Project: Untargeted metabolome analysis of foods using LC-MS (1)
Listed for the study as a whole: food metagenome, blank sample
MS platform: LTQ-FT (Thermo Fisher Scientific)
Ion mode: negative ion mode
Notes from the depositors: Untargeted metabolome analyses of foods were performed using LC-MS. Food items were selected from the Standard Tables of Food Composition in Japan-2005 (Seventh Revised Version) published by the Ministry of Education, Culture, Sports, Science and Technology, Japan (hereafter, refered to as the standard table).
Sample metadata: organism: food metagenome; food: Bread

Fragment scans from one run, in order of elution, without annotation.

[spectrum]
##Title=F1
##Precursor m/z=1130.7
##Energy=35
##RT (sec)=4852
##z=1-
#peak_mz;norm. int.
476.1;635
477.0;592
478.6;339
778.3;253
824.1;286
1112.0;999

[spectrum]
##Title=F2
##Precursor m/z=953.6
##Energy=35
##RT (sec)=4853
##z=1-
#peak_mz;norm. int.
476.5;999

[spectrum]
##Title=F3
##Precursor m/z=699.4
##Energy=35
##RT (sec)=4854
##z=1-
#peak_mz;norm. int.
397.2;70
653.2;999

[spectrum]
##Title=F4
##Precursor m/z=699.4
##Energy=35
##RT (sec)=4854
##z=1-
#peak_mz;norm. int.
279.4;237
280.3;104
281.3;73
283.3;338
284.4;61
397.1;59
401.7;43
415.4;52
417.2;146
418.5;124
419.4;371
423.5;49
433.5;46
435.4;64
437.3;94
462.3;56
487.7;69
619.8;40
649.6;76
653.4;999
654.4;727
682.6;40

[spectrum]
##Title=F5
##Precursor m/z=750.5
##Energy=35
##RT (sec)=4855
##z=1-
#peak_mz;norm. int.
255.2;36
689.8;212
690.5;999

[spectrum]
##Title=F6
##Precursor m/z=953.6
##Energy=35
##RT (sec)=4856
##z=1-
#peak_mz;norm. int.
279.3;144
476.3;999
477.4;123

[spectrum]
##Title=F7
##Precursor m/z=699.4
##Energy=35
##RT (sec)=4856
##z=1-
#peak_mz;norm. int.
279.3;122
281.4;139
283.4;352
397.1;68
398.3;74
415.2;25
417.3;62
418.6;63
419.3;245
420.2;72
437.2;143
438.4;76
585.5;28
625.4;29
640.6;29
653.1;644
654.3;999

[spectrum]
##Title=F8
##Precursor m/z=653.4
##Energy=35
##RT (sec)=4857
#peak_mz;norm. int.
235.2;64
287.1;41
305.1;62
397.2;999
415.2;330

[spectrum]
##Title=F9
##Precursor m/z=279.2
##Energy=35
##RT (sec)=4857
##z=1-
#peak_mz;norm. int.
233.2;21
235.1;36
259.2;105
261.3;999
279.3;45

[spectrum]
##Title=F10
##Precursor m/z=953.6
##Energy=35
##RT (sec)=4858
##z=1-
#peak_mz;norm. int.
279.3;165
476.3;999
477.2;21

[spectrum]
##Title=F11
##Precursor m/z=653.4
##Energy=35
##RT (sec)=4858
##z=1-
#peak_mz;norm. int.
235.2;56
287.2;38
305.2;56
397.2;999
415.2;325

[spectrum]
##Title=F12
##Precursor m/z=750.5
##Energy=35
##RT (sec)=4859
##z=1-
#peak_mz;norm. int.
688.8;22
689.8;211
690.5;999

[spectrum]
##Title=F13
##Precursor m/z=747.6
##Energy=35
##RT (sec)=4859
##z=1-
#peak_mz;norm. int.
687.6;999

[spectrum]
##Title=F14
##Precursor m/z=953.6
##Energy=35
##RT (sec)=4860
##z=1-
#peak_mz;norm. int.
280.3;323
475.9;876
476.7;267
477.3;999
886.4;519
908.3;713
918.6;933

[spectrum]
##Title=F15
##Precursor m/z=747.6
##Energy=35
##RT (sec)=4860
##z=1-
#peak_mz;norm. int.
687.6;999

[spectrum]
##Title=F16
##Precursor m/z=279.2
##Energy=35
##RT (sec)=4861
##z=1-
#peak_mz;norm. int.
97.1;30
243.2;36
244.0;34
259.2;56
261.2;999
279.2;34

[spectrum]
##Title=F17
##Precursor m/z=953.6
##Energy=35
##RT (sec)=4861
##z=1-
#peak_mz;norm. int.
279.5;999
309.2;160
476.3;576
477.1;522
477.9;194
529.1;115
620.2;378
625.3;105
663.4;145
687.8;177
783.4;309
793.7;324
911.8;115

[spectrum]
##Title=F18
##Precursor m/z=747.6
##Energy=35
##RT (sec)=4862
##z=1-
#peak_mz;norm. int.
687.7;999

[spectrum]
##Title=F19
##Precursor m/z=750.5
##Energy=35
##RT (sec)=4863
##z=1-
#peak_mz;norm. int.
690.7;136
691.5;999

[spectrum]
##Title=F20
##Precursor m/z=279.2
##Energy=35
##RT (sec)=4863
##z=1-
#peak_mz;norm. int.
83.0;26
235.3;31
243.3;32
244.0;22
259.3;61
261.3;999
279.4;47

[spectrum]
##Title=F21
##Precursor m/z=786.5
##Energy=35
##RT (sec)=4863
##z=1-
#peak_mz;norm. int.
279.3;29
281.2;25
283.4;64
415.3;27
417.3;63
419.3;148
437.3;39
456.2;34
699.5;999

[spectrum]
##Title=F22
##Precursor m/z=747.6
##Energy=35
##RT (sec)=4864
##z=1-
#peak_mz;norm. int.
495.3;46
661.5;30
688.6;999
733.6;23

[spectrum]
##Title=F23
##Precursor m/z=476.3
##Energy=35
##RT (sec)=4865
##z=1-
#peak_mz;norm. int.
279.2;999

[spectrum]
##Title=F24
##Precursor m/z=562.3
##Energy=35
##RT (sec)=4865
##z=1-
#peak_mz;norm. int.
502.3;999

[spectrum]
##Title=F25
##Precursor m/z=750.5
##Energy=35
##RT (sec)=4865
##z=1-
#peak_mz;norm. int.
690.7;163
691.5;999

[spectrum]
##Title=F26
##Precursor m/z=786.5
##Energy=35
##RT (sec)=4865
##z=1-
#peak_mz;norm. int.
281.2;21
283.4;38
415.3;54
417.3;50
419.3;185
435.3;26
437.3;23
456.3;41
699.4;999

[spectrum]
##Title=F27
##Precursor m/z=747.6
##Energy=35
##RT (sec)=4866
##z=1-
#peak_mz;norm. int.
688.5;999

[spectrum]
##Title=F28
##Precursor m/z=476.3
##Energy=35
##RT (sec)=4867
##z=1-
#peak_mz;norm. int.
196.0;21
279.3;999

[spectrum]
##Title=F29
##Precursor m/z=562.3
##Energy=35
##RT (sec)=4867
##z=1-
#peak_mz;norm. int.
502.3;999

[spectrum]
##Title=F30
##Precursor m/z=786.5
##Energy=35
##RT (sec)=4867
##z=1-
#peak_mz;norm. int.
279.3;24
281.4;25
283.4;54
415.2;35
417.4;54
419.4;140
437.4;37
699.4;999

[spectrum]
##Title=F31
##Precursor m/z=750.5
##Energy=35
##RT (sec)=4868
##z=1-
#peak_mz;norm. int.
690.7;225
691.5;999

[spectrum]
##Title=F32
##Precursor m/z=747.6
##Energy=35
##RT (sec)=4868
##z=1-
#peak_mz;norm. int.
661.3;28
687.7;216
688.7;999

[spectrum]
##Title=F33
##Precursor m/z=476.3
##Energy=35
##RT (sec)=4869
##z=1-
#peak_mz;norm. int.
279.2;999

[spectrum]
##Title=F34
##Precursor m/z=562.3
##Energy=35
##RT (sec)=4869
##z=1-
#peak_mz;norm. int.
502.3;999

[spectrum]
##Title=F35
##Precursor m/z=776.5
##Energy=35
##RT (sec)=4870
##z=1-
#peak_mz;norm. int.
688.3;22
715.8;81
716.5;999

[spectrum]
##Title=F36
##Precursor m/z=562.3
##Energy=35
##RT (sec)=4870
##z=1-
#peak_mz;norm. int.
502.3;999
503.4;236

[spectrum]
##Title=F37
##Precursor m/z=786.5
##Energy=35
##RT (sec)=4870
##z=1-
#peak_mz;norm. int.
279.3;32
281.3;23
283.4;75
284.3;24
415.3;55
416.1;21
417.2;68
418.5;39
419.3;167
420.3;49
437.3;33
456.3;29
699.4;999
700.4;814

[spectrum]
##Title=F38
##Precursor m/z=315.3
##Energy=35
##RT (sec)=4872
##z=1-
#peak_mz;norm. int.
141.1;27
155.1;45
171.1;130
251.3;22
277.3;31
279.3;161
293.3;53
295.2;218
296.3;31
297.3;999

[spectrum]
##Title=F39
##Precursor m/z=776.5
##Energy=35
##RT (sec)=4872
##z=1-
#peak_mz;norm. int.
688.6;43
716.4;999

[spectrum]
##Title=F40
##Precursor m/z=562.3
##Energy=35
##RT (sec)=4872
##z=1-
#peak_mz;norm. int.
502.4;999
503.3;191

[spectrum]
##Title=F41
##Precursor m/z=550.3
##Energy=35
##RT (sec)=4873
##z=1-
#peak_mz;norm. int.
454.2;20
490.3;999

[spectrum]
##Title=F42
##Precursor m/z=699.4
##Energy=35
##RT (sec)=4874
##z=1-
#peak_mz;norm. int.
283.3;26
397.1;50
415.3;24
419.3;21
653.1;999

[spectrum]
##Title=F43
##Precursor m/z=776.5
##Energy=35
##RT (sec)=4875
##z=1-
#peak_mz;norm. int.
688.6;24
716.5;999

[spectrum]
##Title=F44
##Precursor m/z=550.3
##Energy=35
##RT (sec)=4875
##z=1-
#peak_mz;norm. int.
490.4;999
514.3;30

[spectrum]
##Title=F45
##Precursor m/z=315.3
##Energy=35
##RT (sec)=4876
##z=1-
#peak_mz;norm. int.
141.1;32
155.0;39
171.1;142
201.1;26
267.3;27
277.3;39
279.3;152
293.3;65
295.2;185
297.3;999

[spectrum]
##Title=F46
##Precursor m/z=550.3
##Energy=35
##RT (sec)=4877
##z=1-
#peak_mz;norm. int.
490.3;999

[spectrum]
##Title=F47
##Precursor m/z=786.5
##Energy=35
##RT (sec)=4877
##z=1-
#peak_mz;norm. int.
279.4;25
281.3;26
283.4;54
415.3;43
417.4;45
419.3;128
420.4;34
437.3;36
699.5;999
700.4;450

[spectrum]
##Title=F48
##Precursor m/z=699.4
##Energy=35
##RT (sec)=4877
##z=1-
#peak_mz;norm. int.
281.3;37
283.4;60
397.2;54
415.3;27
419.2;43
653.2;999

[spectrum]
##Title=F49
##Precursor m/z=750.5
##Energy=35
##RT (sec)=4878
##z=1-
#peak_mz;norm. int.
689.8;479
690.5;999

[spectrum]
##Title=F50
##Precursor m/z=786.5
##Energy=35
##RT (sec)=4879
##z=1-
#peak_mz;norm. int.
279.3;23
281.4;25
283.4;77
415.2;53
417.4;55
418.4;32
419.3;143
420.4;51
437.3;41
699.5;999
700.4;606

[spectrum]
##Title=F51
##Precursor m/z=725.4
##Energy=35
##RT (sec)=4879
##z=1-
#peak_mz;norm. int.
397.2;89
679.3;999

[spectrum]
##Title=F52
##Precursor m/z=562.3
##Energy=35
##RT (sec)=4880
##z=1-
#peak_mz;norm. int.
502.3;999
503.4;249

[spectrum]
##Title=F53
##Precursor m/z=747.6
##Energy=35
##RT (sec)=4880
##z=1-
#peak_mz;norm. int.
662.5;27
687.8;43
689.4;999

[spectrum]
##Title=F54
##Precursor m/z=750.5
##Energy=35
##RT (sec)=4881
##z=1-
#peak_mz;norm. int.
689.8;436
690.5;999

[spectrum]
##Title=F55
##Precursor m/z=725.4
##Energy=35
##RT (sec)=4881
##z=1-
#peak_mz;norm. int.
397.3;77
679.2;999

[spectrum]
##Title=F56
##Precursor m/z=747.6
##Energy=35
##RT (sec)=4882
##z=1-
#peak_mz;norm. int.
688.9;160
689.7;999

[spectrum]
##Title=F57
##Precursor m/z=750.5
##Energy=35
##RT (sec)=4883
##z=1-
#peak_mz;norm. int.
689.8;367
690.5;999

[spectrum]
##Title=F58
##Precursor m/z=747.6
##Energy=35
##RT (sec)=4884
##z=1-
#peak_mz;norm. int.
687.6;999

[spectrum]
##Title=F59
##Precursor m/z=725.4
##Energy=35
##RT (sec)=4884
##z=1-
#peak_mz;norm. int.
397.2;78
678.6;59
679.2;999

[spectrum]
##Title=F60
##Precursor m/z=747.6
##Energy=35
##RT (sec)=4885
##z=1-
#peak_mz;norm. int.
662.6;35
687.6;32
689.0;119
689.7;999
734.6;21

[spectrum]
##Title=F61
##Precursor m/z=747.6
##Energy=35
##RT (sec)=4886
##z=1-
#peak_mz;norm. int.
687.6;999

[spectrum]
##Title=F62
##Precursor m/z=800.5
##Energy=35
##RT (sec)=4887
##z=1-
#peak_mz;norm. int.
713.4;79
740.0;81
740.6;999

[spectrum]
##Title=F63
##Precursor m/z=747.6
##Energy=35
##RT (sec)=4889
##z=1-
#peak_mz;norm. int.
687.6;999
